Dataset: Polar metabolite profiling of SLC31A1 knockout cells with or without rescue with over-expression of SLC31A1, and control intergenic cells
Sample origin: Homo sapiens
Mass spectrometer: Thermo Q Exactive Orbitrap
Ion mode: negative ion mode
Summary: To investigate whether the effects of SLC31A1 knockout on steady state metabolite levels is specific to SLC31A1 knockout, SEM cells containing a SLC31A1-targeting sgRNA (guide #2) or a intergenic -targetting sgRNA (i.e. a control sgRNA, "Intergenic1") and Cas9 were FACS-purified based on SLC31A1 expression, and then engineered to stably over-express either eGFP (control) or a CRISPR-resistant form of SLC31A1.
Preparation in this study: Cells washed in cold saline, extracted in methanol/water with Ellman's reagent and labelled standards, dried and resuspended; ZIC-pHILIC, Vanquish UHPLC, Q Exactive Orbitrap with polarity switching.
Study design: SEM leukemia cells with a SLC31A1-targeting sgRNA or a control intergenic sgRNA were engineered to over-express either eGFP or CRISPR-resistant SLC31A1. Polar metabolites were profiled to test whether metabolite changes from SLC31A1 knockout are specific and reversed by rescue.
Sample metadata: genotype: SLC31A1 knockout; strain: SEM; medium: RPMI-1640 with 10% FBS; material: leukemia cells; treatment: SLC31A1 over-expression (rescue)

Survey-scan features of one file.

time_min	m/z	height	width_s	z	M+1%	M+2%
2.12	229.132	1.6e7	6	2	22	-
2.12	459.272	8.6e6	6	1	19	-
2.12	405.144	7.9e6	6	1	16	-
2.12	655.540	7.2e6	6	1	36	9
2.12	315.193	7.1e6	5	1	14	-
2.12	457.054	6.9e6	6	1	20	-
2.12	171.103	6.3e6	9	1	10	-
2.12	275.136	5.7e6	7	1	14	-
2.14	416.314	8.1e6	6	1	24	3
2.14	102.056	1.4e8	9	1	5	-
2.14	345.203	4.2e7	5	1	16	1
2.14	106.041	2.6e7	6	-	-	-
2.14	259.166	1.1e7	5	1	9	-
2.14	107.036	1.0e7	10	-	-	-
2.14	627.508	6.6e6	5	1	30	6
2.14	361.118	6.1e6	5	1	16	-
2.14	132.057	5.9e6	8	-	-	-
2.14	257.982	4.8e6	4	-	-	-
2.14	599.477	4.8e6	5	1	32	-
2.14	257.034	4.6e6	8	-	-	-
2.14	171.068	4.5e6	8	-	-	-
2.16	388.282	1.4e7	6	1	23	3
2.16	243.171	7.4e6	6	1	16	-
2.17	285.219	1.8e8	6	1	17	1
2.17	115.076	1.1e7	16	-	-	-
2.17	241.229	7.2e6	6	1	15	-
2.17	182.155	6.2e6	8	-	-	-
2.20	313.214	4.7e6	62	1	14	-
2.22	169.992	1.8e7	8	-	-	-
2.28	153.023	4.2e7	14	1	4	1
2.28	138.020	4.8e6	16	-	-	-
2.41	155.986	3.1e7	18	1	7	31
2.41	161.036	1.5e7	18	1	8	-
2.41	199.976	7.1e6	18	1	9	36
2.41	126.996	6.2e6	18	1	7	34
2.49	213.964	2.0e7	13	1	7	9
2.49	138.020	7.2e6	8	-	-	-
2.52	137.024	4.6e6	8	-	-	-
2.57	120.999	3.1e7	24	-	-	-
2.57	116.907	8.4e6	6	-	-	-
2.57	118.904	8.4e6	13	-	-	-
2.57	213.007	6.2e6	18	1	6	-
2.73	222.982	1.0e8	62	1	9	5
2.73	122.007	2.1e7	84	1	6	-
2.73	447.975	1.2e7	62	-	-	-
2.73	138.020	9.3e6	14	-	-	-
2.73	220.019	4.9e6	72	-	-	-
2.76	180.988	9.4e6	80	-	-	-
2.89	170.001	2.6e7	16	1	8	36
2.92	94.981	1.9e7	100	-	-	-
2.94	193.008	9.2e7	88	-	-	-
2.97	178.992	2.1e8	84	1	8	-
2.97	148.994	1.2e8	88	1	8	5
2.97	446.972	6.4e7	61	-	-	-
2.97	120.999	4.0e7	70	-	-	-
2.97	150.002	2.6e7	83	-	-	-
2.97	147.020	7.5e6	84	1	9	-
2.97	448.966	4.9e6	59	1	25	3
2.97	161.989	4.6e6	88	1	10	-
3.00	194.011	8.0e6	86	-	-	-
3.18	121.030	1.1e7	19	1	9	-
3.21	152.989	1.2e7	8	-	-	-
3.21	168.981	5.8e6	14	-	-	-
3.29	126.968	7.0e6	8	-	-	-
3.29	122.991	6.9e6	8	-	-	-
3.31	229.039	4.7e6	22	-	-	-
3.34	94.981	2.0e7	30	-	-	-
3.34	107.991	5.1e6	10	-	-	-
3.42	458.910	8.2e7	39	1	17	17
3.45	122.991	1.8e7	10	-	-	-
3.53	126.968	2.1e7	13	-	-	-
3.55	124.991	5.7e6	16	-	-	-
3.58	410.960	2.0e7	18	-	-	-
3.58	365.975	6.8e6	29	1	16	-
3.61	153.992	8.7e6	14	-	-	-
3.63	426.937	7.2e8	32	1	17	12
3.63	338.958	2.5e7	36	-	-	-
3.66	107.991	1.3e7	19	-	-	-
3.66	520.964	1.1e7	13	1	22	16
3.68	153.993	9.1e6	5	-	-	-
3.71	138.986	7.8e7	8	-	-	-
3.74	184.961	1.9e8	43	1	6	10
3.74	154.963	8.4e7	40	-	-	-
3.74	292.965	5.6e7	36	1	12	14
3.74	126.968	2.9e7	35	-	-	-
3.74	382.948	1.6e7	37	-	-	-
3.74	229.959	9.8e6	56	1	11	-
3.74	156.959	7.4e6	41	-	-	-
3.74	291.957	5.1e6	27	-	-	-
3.74	426.907	4.6e6	27	-	-	-
3.76	228.951	3.8e7	31	-	-	-
3.76	139.989	7.6e6	8	-	-	-
3.82	289.954	6.4e6	33	-	-	-
3.84	122.991	5.4e7	21	-	-	-
3.84	124.994	1.5e7	83	-	-	-
3.84	155.966	5.0e6	35	-	-	-
3.87	139.989	1.2e7	6	-	-	-
3.87	822.911	9.8e6	38	-	-	-
3.90	110.991	3.6e7	22	-	-	-
3.90	153.993	1.3e7	10	-	-	-
3.90	394.987	6.5e6	13	-	-	-
3.95	107.991	1.8e7	17	-	-	-
3.95	117.019	4.7e6	11	-	-	-
4.00	152.989	3.0e8	94	-	-	-
4.00	196.979	2.8e7	106	1	8	-
4.00	416.947	4.3e6	25	-	-	-
4.05	107.991	1.8e7	30	-	-	-
4.05	135.986	8.4e6	52	-	-	-
4.05	164.018	5.3e6	67	-	-	-
4.19	812.921	1.4e7	62	-	-	-
4.19	153.993	1.4e7	10	-	-	-
4.19	167.005	4.9e6	6	-	-	-
4.19	335.017	4.5e6	11	-	-	-
4.19	181.992	4.3e6	40	-	-	-
4.21	110.991	4.5e7	19	-	-	-
4.24	171.988	8.0e6	108	-	-	-
4.29	205.986	1.0e7	97	-	-	-
4.32	122.991	7.5e7	78	-	-	-
4.32	154.995	4.9e6	24	-	-	-
4.32	232.986	4.6e6	14	-	-	-
4.35	138.986	4.0e8	32	-	-	-
4.35	110.991	4.7e7	40	-	-	-
4.35	199.010	1.8e7	97	-	-	-
4.35	153.992	1.2e7	6	-	-	-
4.35	106.996	1.0e7	86	-	-	-
4.36	227.005	1.9e7	99	-	-	-
4.37	273.976	6.4e7	101	-	-	-
4.37	257.993	1.4e7	53	-	-	-
4.40	170.995	1.4e7	102	-	-	-
4.40	172.023	9.8e6	103	-	-	-
4.40	277.975	7.5e6	57	-	-	-
4.40	123.994	5.5e6	63	-	-	-
4.40	124.987	5.4e6	30	-	-	-
4.40	154.003	4.7e6	8	-	-	-
4.40	394.923	4.4e6	11	-	-	-
4.40	257.960	4.3e6	5	-	-	-
4.43	260.981	3.7e7	100	-	-	-
4.43	154.985	1.5e7	116	-	-	-
4.43	301.011	8.6e6	65	-	-	-
4.43	215.995	6.6e6	65	-	-	-
4.45	200.018	2.6e7	103	-	-	-
4.45	260.987	2.5e7	25	-	-	-
4.45	153.993	1.2e7	6	-	-	-
4.45	258.000	8.9e6	64	-	-	-
4.45	175.010	4.4e6	37	-	-	-
4.48	303.975	4.8e7	102	-	-	-
4.48	257.968	2.4e7	101	-	-	-
4.48	213.992	2.0e7	100	-	-	-
4.48	203.995	9.4e6	102	-	-	-
4.50	257.963	1.0e7	17	-	-	-
4.50	274.980	9.9e6	95	-	-	-
4.50	275.972	6.2e6	13	-	-	-
4.50	162.002	4.8e6	54	-	-	-
4.53	231.982	3.1e7	99	-	-	-
4.53	153.993	1.1e7	6	-	-	-
4.56	261.980	3.2e7	97	-	-	-
4.56	151.981	8.6e6	60	-	-	-
4.58	139.989	2.7e7	52	-	-	-
4.58	242.982	1.9e7	97	-	-	-
4.58	154.996	5.6e6	14	-	-	-
4.61	257.982	3.0e9	102	1	14	10
4.61	153.997	7.1e8	105	-	-	-
4.61	229.986	3.3e8	103	1	12	-
4.61	169.992	1.6e8	105	-	-	-
4.61	197.987	1.4e8	105	-	-	-
4.61	275.979	6.2e7	102	-	-	-
4.61	185.969	8.5e6	89	-	-	-
4.61	261.973	7.1e6	5	-	-	-
4.64	138.986	3.9e8	71	-	-	-
4.64	350.975	2.3e8	103	1	14	-
4.64	155.993	3.1e7	106	-	-	-
4.64	140.982	1.9e7	81	-	-	-
4.64	153.993	1.5e7	8	-	-	-
4.64	107.991	1.4e7	37	-	-	-
4.64	123.999	9.6e6	100	-	-	-
4.64	258.004	4.4e6	8	-	-	-
4.66	257.996	2.3e7	100	-	-	-
4.66	307.004	4.9e6	96	-	-	-
4.66	258.094	4.7e6	17	-	-	-
4.66	813.923	4.3e6	14	-	-	-
4.69	201.992	4.9e6	57	-	-	-
4.72	257.970	2.4e7	87	-	-	-
4.72	153.993	1.1e7	5	-	-	-
4.74	171.015	5.6e6	83	-	-	-
4.74	233.981	4.7e6	19	-	-	-
4.80	216.979	6.1e6	86	-	-	-
4.82	214.987	4.6e6	33	-	-	-
4.85	394.916	4.5e6	11	-	-	-
4.88	155.000	4.7e7	105	-	-	-
4.88	231.990	2.9e7	99	-	-	-
4.88	230.981	9.1e6	5	-	-	-
4.88	204.979	7.1e6	97	-	-	-
4.88	305.970	4.8e6	25	-	-	-
4.90	308.981	6.5e7	100	-	-	-
4.90	153.993	1.0e7	14	-	-	-
4.90	306.971	4.4e6	14	-	-	-
4.92	352.971	2.3e7	100	-	-	-
4.93	308.991	1.0e7	98	-	-	-
4.93	261.996	9.1e6	89	-	-	-
4.93	244.973	8.5e6	10	-	-	-
4.95	232.993	4.6e6	5	-	-	-
4.95	395.179	4.6e6	13	-	-	-
5.01	306.985	7.3e8	102	-	-	-
5.01	260.993	5.4e7	99	-	-	-
5.01	87.885	2.6e7	44	-	-	-
5.01	139.989	2.5e7	19	-	-	-
5.03	110.991	3.8e7	10	-	-	-
5.03	304.978	9.0e6	73	1	29	-
5.03	154.003	5.0e6	8	-	-	-
5.03	154.963	5.0e6	10	-	-	-
5.06	232.974	1.6e7	100	-	-	-
5.06	306.967	6.4e6	98	-	-	-
5.06	395.174	4.9e6	60	-	-	-
5.11	154.996	7.5e6	29	-	-	-
5.11	233.981	5.1e6	6	-	-	-
5.17	199.982	7.3e6	102	-	-	-
5.19	110.991	3.3e7	5	-	-	-
5.19	151.981	8.5e6	48	-	-	-
5.19	175.010	5.5e6	22	-	-	-
5.19	201.992	4.8e6	40	-	-	-
5.19	162.002	4.7e6	40	-	-	-
5.22	394.965	4.4e9	100	-	-	-
5.22	307.989	9.1e7	100	-	-	-
5.22	394.757	5.1e6	29	-	-	-
5.25	262.989	7.4e6	67	-	-	-
5.27	394.987	1.8e7	55	-	-	-
5.27	201.002	4.4e6	21	-	-	-
5.29	398.967	8.4e6	68	-	-	-
5.30	394.938	2.9e7	89	-	-	-
5.33	276.988	3.2e7	76	-	-	-
5.33	394.923	6.8e6	17	-	-	-
5.33	321.985	5.6e6	11	-	-	-
5.35	397.963	5.8e7	87	-	-	-
5.35	87.885	3.5e7	25	-	-	-
5.35	87.996	1.0e7	60	-	-	-
5.35	277.996	8.0e6	29	-	-	-
5.35	791.013	7.8e6	22	-	-	-
5.38	790.938	9.2e8	60	1	34	23
5.38	87.883	2.1e7	25	-	-	-
5.38	87.995	5.5e6	60	-	-	-
5.40	398.956	7.7e6	73	-	-	-
5.43	154.003	4.6e6	6	-	-	-
5.46	395.968	7.0e8	94	-	-	-
5.46	396.960	3.6e8	95	-	-	-
5.46	394.993	2.6e7	87	-	-	-
5.46	394.931	1.4e7	59	-	-	-
5.46	98.743	7.6e6	95	-	-	-
5.46	795.936	6.3e6	24	-	-	-
5.46	306.971	4.8e6	6	-	-	-
5.48	152.989	2.4e8	24	1	4	2
5.48	110.991	4.0e7	21	-	-	-
5.48	394.944	2.9e7	62	-	-	-
5.48	309.985	9.3e6	95	-	-	-
5.48	171.015	4.9e6	8	-	-	-
5.48	233.981	4.9e6	8	-	-	-
5.48	217.986	4.4e6	21	-	-	-
5.51	122.991	5.3e7	21	-	-	-
5.51	138.020	3.1e7	106	-	-	-
5.51	139.989	2.5e7	10	-	-	-
5.51	140.982	1.9e7	21	-	-	-
5.51	198.990	1.2e7	102	-	-	-
5.51	258.000	9.0e6	7	-	-	-
5.59	272.002	3.6e7	22	-	-	-
5.59	198.014	1.4e7	25	-	-	-
5.59	199.022	5.7e6	25	-	-	-
5.62	228.013	6.5e7	25	1	13	-
5.62	269.039	5.3e7	32	1	13	5
5.62	94.981	1.6e7	8	-	-	-
5.62	319.003	4.4e6	32	-	-	-
5.64	130.087	2.8e7	14	-	-	-
5.64	89.024	9.0e6	5	-	-	-
5.64	137.105	8.8e6	19	-	-	-
5.67	181.992	8.3e6	6	-	-	-
5.67	416.947	5.9e6	10	1	21	-
5.67	335.017	5.1e6	3	-	-	-
5.67	273.006	5.0e6	26	-	-	-
5.75	276.017	1.9e7	41	-	-	-
5.77	94.981	2.0e7	10	-	-	-
5.80	758.966	4.8e7	51	1	33	19
5.85	362.993	1.6e8	40	1	16	-
5.85	275.013	1.6e8	41	-	-	-
5.85	245.015	2.0e7	40	-	-	-
5.85	246.023	6.6e6	34	-	-	-
5.85	217.020	6.3e6	40	-	-	-
5.88	89.024	5.3e7	16	-	-	-
5.88	277.009	6.5e6	41	1	15	-
5.90	316.040	7.6e6	41	-	-	-
5.96	89.025	4.8e7	5	-	-	-
6.01	726.994	4.0e7	32	1	33	13
6.01	137.105	8.9e6	19	-	-	-
6.04	89.024	4.9e7	16	-	-	-
6.04	130.087	3.1e7	16	-	-	-
6.04	187.042	2.7e7	6	1	5	-
6.04	186.046	6.4e6	6	-	-	-
6.28	153.997	6.1e7	53	-	-	-
6.30	89.025	5.2e7	16	-	-	-
6.54	128.035	1.5e7	25	-	-	-
6.54	426.938	5.1e6	79	-	-	-
6.70	138.020	4.4e6	8	-	-	-
6.97	128.035	1.8e8	8	1	5	-
6.99	364.991	5.3e8	7	1	16	8
6.99	146.046	2.4e7	6	1	7	-
6.99	321.001	1.8e7	7	1	15	10
6.99	165.997	1.1e7	10	1	8	-
6.99	147.030	6.2e6	8	1	5	-
6.99	141.031	6.1e6	8	1	6	-
7.02	140.986	4.7e7	6	1	3	4
7.02	124.991	2.4e7	6	1	3	3
7.02	274.000	2.0e7	6	1	14	10
7.02	593.960	7.8e6	10	-	-	-
7.02	230.010	6.6e6	6	1	15	12
7.02	123.999	5.3e6	11	1	9	12
7.04	536.959	1.9e7	6	1	21	11
7.05	520.964	2.3e7	6	1	19	12
7.05	362.994	6.3e6	3	-	-	-
7.05	275.013	5.6e6	3	1	16	-
7.07	159.011	1.5e7	5	-	-	-
7.10	161.009	3.3e7	5	-	-	-
7.10	122.086	5.3e6	6	-	-	-
7.13	99.009	4.1e7	11	1	4	2
7.15	75.009	7.2e7	8	1	2	1
7.15	331.012	4.2e7	7	1	12	-
7.15	245.011	1.9e7	7	1	7	2
7.15	330.015	1.1e7	6	-	-	-
7.15	244.015	4.5e6	7	-	-	-
7.17	323.026	7.2e6	9	1	14	-
7.18	161.009	6.8e7	8	1	5	1
7.18	116.072	1.3e7	14	1	6	-
7.20	75.009	7.2e7	10	-	-	-
7.34	171.041	1.1e7	8	1	7	-
7.34	187.098	4.7e6	24	1	13	-
7.36	153.997	4.9e7	16	-	-	-
7.36	333.019	2.1e7	14	-	-	-
7.36	289.029	1.0e7	14	-	-	-
7.38	242.028	4.4e6	14	1	14	-
7.39	152.996	4.9e6	13	-	-	-
7.42	114.056	4.3e7	16	1	6	1
7.42	286.919	4.8e6	68	-	-	-
7.44	94.981	2.9e7	27	-	-	-
7.52	257.982	1.1e8	3	1	14	17
7.52	395.968	9.9e7	3	-	-	-
7.52	306.986	9.6e7	3	1	13	9
7.52	396.961	5.4e7	3	1	13	2
7.52	350.976	1.8e7	3	1	13	9
7.52	331.012	1.5e7	3	-	-	-
7.52	364.991	1.2e7	3	1	14	8
7.52	362.994	8.0e6	3	1	16	-
7.52	229.987	7.9e6	3	1	12	11
7.52	275.014	7.5e6	3	1	13	4
7.52	416.948	5.6e6	3	1	17	-
7.52	260.993	5.3e6	3	1	12	9
7.58	153.997	6.5e7	8	-	-	-
7.58	257.982	5.6e7	3	1	14	13
7.58	790.938	2.7e7	6	1	37	23
7.58	152.989	9.0e6	8	1	4	4
7.58	229.986	5.8e6	3	-	-	-
7.60	265.074	5.1e6	5	1	9	2
7.63	190.094	6.8e6	14	-	-	-
7.66	105.019	1.7e8	6	-	-	-
7.66	180.067	9.2e6	14	1	10	-
7.70	253.002	5.1e6	15	1	5	3
7.71	219.032	2.7e8	16	1	7	1
7.71	105.019	2.2e8	14	1	3	1
7.71	218.035	6.6e7	18	-	-	-
7.84	153.997	3.8e7	16	-	-	-
7.97	293.069	4.4e6	11	1	11	1
8.02	249.042	6.3e6	12	1	8	1
8.02	625.950	4.3e6	24	1	25	16
8.08	194.906	5.8e6	26	-	-	-
8.13	153.997	4.0e7	46	-	-	-
8.13	94.981	3.4e7	41	-	-	-
8.13	494.891	6.1e6	36	1	26	-
8.37	133.014	2.8e7	30	-	-	-
8.37	305.032	7.1e6	17	1	8	-
8.37	373.070	4.8e6	10	1	15	5
8.40	345.075	6.7e6	7	1	12	2
8.43	201.052	2.7e7	11	1	7	-
8.45	245.043	1.4e7	10	-	-	-
8.45	136.033	7.7e6	6	-	-	-
8.50	339.074	9.8e6	13	1	15	-
8.53	96.970	1.6e7	8	-	-	-
8.53	320.998	6.1e6	17	-	-	-
8.56	135.030	6.5e8	14	1	5	1
8.56	165.040	1.5e8	19	1	5	1
8.56	75.009	5.3e6	13	-	-	-
8.59	136.892	2.4e7	13	-	-	-
8.59	135.895	8.3e6	21	-	-	-
8.60	309.063	1.4e8	12	1	9	3
8.60	308.067	3.3e7	12	-	-	-
8.61	279.053	7.1e8	9	1	9	2
8.61	307.048	4.2e8	6	1	10	2
8.61	278.057	1.8e8	9	-	-	-
8.61	306.052	1.1e8	6	-	-	-
8.61	337.059	5.3e7	14	1	11	2
8.61	336.062	1.4e7	8	-	-	-
8.61	263.058	9.0e6	5	1	9	-
8.61	249.042	5.7e6	7	-	-	-
8.64	335.043	1.1e8	7	1	13	2
8.64	277.037	6.1e7	6	1	9	7
8.64	334.047	2.9e7	7	-	-	-
